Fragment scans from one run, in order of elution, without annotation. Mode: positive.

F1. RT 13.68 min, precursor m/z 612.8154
[255.1881,13]
[265.1433,5]
[283.2487,12]
[307.3361,11]
[312.9047,5]
[313.2477,7]
[357.3724,3]
[371.2014,17]
[594.5925,4]
[595.3867,100]
[596.4111,23]
[597.3016,5]

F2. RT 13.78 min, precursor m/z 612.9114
[177.0463,6]
[221.0421,4]
[223.0414,8]
[227.1868,5]
[255.2773,24]
[272.8163,4]
[283.3391,30]
[301.2076,5]
[307.3302,23]
[309.2074,5]
[311.2028,5]
[313.3304,10]
[355.0491,24]
[356.0448,13]
[357.0039,12]
[358.0774,4]
[371.1411,16]
[371.9912,4]
[397.1636,5]
[415.2247,25]
[465.4417,4]
[467.4383,4]
[533.3577,7]
[535.2579,6]
[543.2665,4]
[554.2034,5]
[556.4088,8]
[562.9192,4]
[575.4190,4]
[576.4911,4]
[577.3535,5]
[593.4125,6]
[594.4589,17]
[595.3860,100]
[596.3535,33]
[597.2855,13]

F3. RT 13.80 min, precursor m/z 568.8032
[283.2512,7]
[315.1477,3]
[327.1458,12]
[357.2932,4]
[371.1945,20]
[501.2910,3]
[511.4070,4]
[549.4974,5]
[550.5049,6]
[551.3578,100]
[552.3934,28]
[553.4019,16]

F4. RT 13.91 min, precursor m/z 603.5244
[439.3344,3]
[483.3445,100]
[484.3623,28]
[485.3439,4]
[499.3307,3]
[523.3435,20]
[524.3119,6]

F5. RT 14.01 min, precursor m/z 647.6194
[527.3672,100]
[528.3510,32]
[529.3849,4]
[567.3848,11]

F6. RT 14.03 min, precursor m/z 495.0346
[205.1529,4]
[209.0844,4]
[239.0688,5]
[242.1839,5]
[268.3263,4]
[271.3019,17]
[283.1500,19]
[298.2979,5]
[429.3031,3]
[477.3376,100]
[478.3268,27]
[478.9644,4]
[479.3326,15]

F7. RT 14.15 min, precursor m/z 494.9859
[239.1127,9]
[240.0721,3]
[242.1969,3]
[267.0655,4]
[268.2460,3]
[270.3151,34]
[283.1735,28]
[314.8970,3]
[361.1908,4]
[381.2739,5]
[453.1259,6]
[475.2612,3]
[476.2150,6]
[476.4242,3]
[477.3600,100]
[478.3440,35]
[478.9049,5]
[479.3432,30]

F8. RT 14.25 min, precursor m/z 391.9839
[149.0191,100]
[149.9809,10]
[167.0137,35]
[168.0968,3]
[177.1556,15]
[195.1047,6]
[227.1086,4]
[251.0074,8]
[260.9240,9]
[267.1650,12]
[275.1769,6]
[279.0574,37]
[280.1131,7]
[289.1353,16]
[294.0956,4]
[307.1591,9]
[314.2650,3]
[320.1763,3]
[321.1473,10]
[333.2501,4]
[347.2521,4]
[373.1061,5]
[375.2980,14]
[376.2433,9]
[377.3814,3]

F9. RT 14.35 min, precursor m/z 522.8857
[268.2512,6]
[270.2928,100]
[271.3386,17]
[300.3182,4]

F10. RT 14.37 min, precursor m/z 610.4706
[268.9797,14]
[284.9547,8]
[355.0363,100]
[356.0294,23]
[357.0106,9]
[414.9336,3]

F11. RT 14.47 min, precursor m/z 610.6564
[268.9539,12]
[284.9853,6]
[355.0328,100]
[356.0276,28]
[357.0132,14]

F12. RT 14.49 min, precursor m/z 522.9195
[149.8740,5]
[221.0532,5]
[231.2406,5]
[270.2987,100]
[272.2439,7]
[283.1296,9]
[296.2579,20]
[297.0910,10]
[299.9012,6]
[313.1959,5]
[364.1293,7]
[389.0845,7]
[390.1862,5]
[395.3968,5]
[418.4905,6]
[419.3323,5]
[453.4593,7]
[459.4285,5]
[471.3351,6]
[476.4595,5]
[477.0918,7]
[477.3335,5]
[479.3820,7]
[488.8662,5]
[494.3417,5]
[503.0971,6]
[504.3120,26]
[504.3979,5]
[504.9474,15]
[505.3166,48]
[505.9390,8]
[506.2047,5]
[506.5094,9]
[507.1432,7]
[507.4222,15]
[509.3342,6]

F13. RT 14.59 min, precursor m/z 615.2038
[177.0629,9]
[221.0733,9]
[235.1326,20]
[270.9642,8]
[272.8876,7]
[283.2386,8]
[288.9296,7]
[309.2877,19]
[315.0639,7]
[327.0784,7]
[335.1949,73]
[336.2886,9]
[355.0776,21]
[356.0529,35]
[357.0112,90]
[357.9770,49]
[359.0416,34]
[359.9662,8]
[372.8308,7]
[415.2199,100]
[416.2127,13]
[485.4007,13]
[547.3656,12]
[551.2999,8]
[555.5862,7]
[557.3750,18]
[574.4165,7]
[579.3530,9]
[595.9922,9]
[596.4506,25]
[596.9252,12]
[597.3853,66]
[598.2063,10]
[598.4049,10]
[605.3746,7]
[613.3455,7]

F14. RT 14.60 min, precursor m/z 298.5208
[111.0865,17]
[122.0529,45]
[130.1699,17]
[133.1714,28]
[139.0741,34]
[145.1153,23]
[152.9273,14]
[161.1157,31]
[164.1460,12]
[185.1142,74]
[195.1156,19]
[197.9887,17]
[212.1774,19]
[219.0217,41]
[226.1779,25]
[238.1467,51]
[252.1465,34]
[253.0538,47]
[257.2440,14]
[261.3028,19]
[263.8969,56]
[270.3036,11]
[279.0851,100]
[280.9889,21]
[281.2159,15]
[282.8624,13]
[283.0933,51]

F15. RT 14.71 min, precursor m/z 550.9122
[283.2448,5]
[298.3285,100]
[299.3744,19]
[341.0679,4]
[535.3716,40]

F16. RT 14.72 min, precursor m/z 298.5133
[101.0212,56]
[103.0533,29]
[113.0833,22]
[133.0200,20]
[147.0831,11]
[175.0174,14]
[195.1106,7]
[196.0835,11]
[216.1762,11]
[219.1783,16]
[235.0847,22]
[237.1158,78]
[240.1783,33]
[242.1483,67]
[251.2384,9]
[254.2096,22]
[256.1154,22]
[260.7535,52]
[268.1345,55]
[270.1920,33]
[270.8948,7]
[278.1984,46]
[279.0618,100]
[279.3187,30]
[281.0314,59]

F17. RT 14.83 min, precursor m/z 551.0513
[283.1342,9]
[298.3475,61]
[341.1372,3]
[532.3601,5]
[533.1749,4]
[535.3580,100]

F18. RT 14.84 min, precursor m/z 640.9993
[179.0843,5]
[206.1599,3]
[283.2427,26]
[298.3370,5]
[309.3400,17]
[340.1784,4]
[340.9043,5]
[341.3110,10]
[343.0651,6]
[353.2267,6]
[371.0643,11]
[386.3882,4]
[415.2908,7]
[447.4025,4]
[459.1165,4]
[464.3343,4]
[493.3807,4]
[511.1790,4]
[524.4357,4]
[563.2406,5]
[573.2788,7]
[577.2902,5]
[579.4078,7]
[603.3000,5]
[604.2700,5]
[604.6201,4]
[609.3655,7]
[621.0373,3]
[622.6545,17]
[623.3668,100]
[624.3873,31]
[625.4717,21]
[627.0532,12]
[627.5869,5]
[632.2848,7]
[639.4775,10]

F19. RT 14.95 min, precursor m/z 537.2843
[197.0964,6]
[255.1145,59]
[256.1702,6]
[283.1577,6]
[467.3611,100]
[468.3463,34]
[469.4225,5]
[497.2228,5]
[517.9604,4]
[518.2852,8]
[518.4745,5]
[519.3274,10]
[520.2975,8]

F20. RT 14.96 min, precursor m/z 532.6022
[195.0725,6]
[323.2961,8]
[324.3522,8]
[514.2554,7]
[515.2574,100]
[516.0533,18]
[516.3473,24]

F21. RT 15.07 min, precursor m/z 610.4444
[268.9420,11]
[269.9690,5]
[284.9619,8]
[355.0227,100]
[356.0711,23]
[357.0353,10]
[575.3884,3]
[591.4282,5]
[592.3274,4]
[593.4042,3]

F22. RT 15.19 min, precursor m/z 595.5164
[255.1705,25]
[271.1505,11]
[313.1891,100]
[314.1742,17]
[551.3724,4]
[576.4825,3]
[577.3108,6]
[578.3860,4]
[579.3473,9]

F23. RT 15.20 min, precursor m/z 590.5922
[233.1788,4]
[255.1796,8]
[283.2883,7]
[323.2963,100]
[324.3052,25]
[335.2111,10]
[571.3218,10]
[572.4044,10]
[572.7733,12]
[573.2889,83]
[573.9316,4]
[574.2318,18]
[575.0834,6]

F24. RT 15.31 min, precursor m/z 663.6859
[489.3665,4]
[495.2596,31]
[496.2666,20]
[497.3045,3]
[551.3214,92]
[552.2892,39]
[553.3384,3]
[607.3252,100]
[608.2759,28]

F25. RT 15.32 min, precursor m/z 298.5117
[124.0530,41]
[133.0531,100]
[155.1467,47]
[177.0837,32]
[183.1472,21]
[187.0845,29]
[191.2077,30]
[197.0842,35]
[210.2382,56]
[211.1466,28]
[215.0535,38]
[236.1156,70]
[251.1434,7]
[252.8142,19]
[253.0605,17]
[253.9905,24]
[254.2759,38]
[260.1468,66]
[263.9590,39]
[265.0206,10]
[268.8638,9]
[279.0217,28]
[280.3343,26]
[281.0841,34]

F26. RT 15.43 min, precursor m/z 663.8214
[495.2595,25]
[496.2321,16]
[497.1712,3]
[551.2976,89]
[552.3085,39]
[553.2988,11]
[607.3242,100]
[607.8870,4]
[608.3280,36]
[609.3311,4]

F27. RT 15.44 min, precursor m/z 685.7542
[296.1154,17]
[309.2079,37]
[320.8661,69]
[335.3962,16]
[342.9272,12]
[355.9280,19]
[371.1779,16]
[383.1156,33]
[433.3663,44]
[444.7715,22]
[460.1782,36]
[495.4593,70]
[509.5842,79]
[522.4589,24]
[546.2093,63]
[548.6158,14]
[564.1475,34]
[580.3654,15]
[587.2723,20]
[595.3654,36]
[607.4272,15]
[615.3580,91]
[616.3350,27]
[621.5532,25]
[623.5840,20]
[629.1473,40]
[631.2731,27]
[631.6116,15]
[632.6160,39]
[649.2729,15]
[653.3973,44]
[659.1463,17]
[665.3035,16]
[666.5960,100]
[667.0868,54]
[667.3944,46]

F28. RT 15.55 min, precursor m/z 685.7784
[325.2751,9]
[333.2717,9]
[340.1299,8]
[345.2930,11]
[355.2402,13]
[357.0383,13]
[364.0878,13]
[365.0876,9]
[366.2094,8]
[405.2840,10]
[428.9519,18]
[430.0045,9]
[431.1417,9]
[434.2406,17]
[463.3342,8]
[487.1797,20]
[506.3719,8]
[508.4593,9]
[515.3550,13]
[531.4476,12]
[545.3213,14]
[573.3535,26]
[615.4660,100]
[616.3854,27]
[617.5191,15]
[640.2870,9]
[643.2282,10]
[664.0704,16]
[665.4619,10]
[666.7024,11]
[667.4469,11]
[669.3338,23]
[672.2722,11]
[674.3065,11]
[676.5292,16]
[681.5195,14]

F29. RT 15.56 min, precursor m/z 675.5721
[233.1512,18]
[263.1280,25]
[281.2967,28]
[283.2479,89]
[309.1672,25]
[311.2556,22]
[313.2639,19]
[335.0347,28]
[335.3198,23]
[336.1087,23]
[337.1853,23]
[367.2513,20]
[369.1783,18]
[391.1413,19]
[392.2284,30]
[393.2978,22]
[419.1157,62]
[449.2526,20]
[459.2666,27]
[460.2497,28]
[478.2947,19]
[479.3519,25]
[516.4069,20]
[533.3124,21]
[541.3231,100]
[542.3670,26]
[585.3516,18]
[615.4543,56]
[616.3778,20]
[631.0223,21]
[639.4573,29]
[655.6204,24]
[656.3289,76]
[657.3093,88]
[658.3316,22]
[659.4044,23]

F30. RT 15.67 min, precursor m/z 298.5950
[125.0905,16]
[131.0219,18]
[133.0842,75]
[134.0837,19]
[139.1169,16]
[153.1468,46]
[158.2080,10]
[191.1801,15]
[198.1786,62]
[209.1146,7]
[239.1162,20]
[253.1469,26]
[254.0847,26]
[256.1771,8]
[258.0854,4]
[270.1937,39]
[271.3341,19]
[279.3341,15]
[281.1151,100]
[281.7715,27]
[282.0585,29]

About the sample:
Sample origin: Fungi
MS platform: amaZon X
Study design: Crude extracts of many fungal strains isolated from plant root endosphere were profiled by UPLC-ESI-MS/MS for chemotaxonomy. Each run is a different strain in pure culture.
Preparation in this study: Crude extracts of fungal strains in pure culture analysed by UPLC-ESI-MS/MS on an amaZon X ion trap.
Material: crude extract of pure fungal culture
Setting: root endosphere isolate
Method: UPLC-ESI-MS/MS, amaZon X
Study: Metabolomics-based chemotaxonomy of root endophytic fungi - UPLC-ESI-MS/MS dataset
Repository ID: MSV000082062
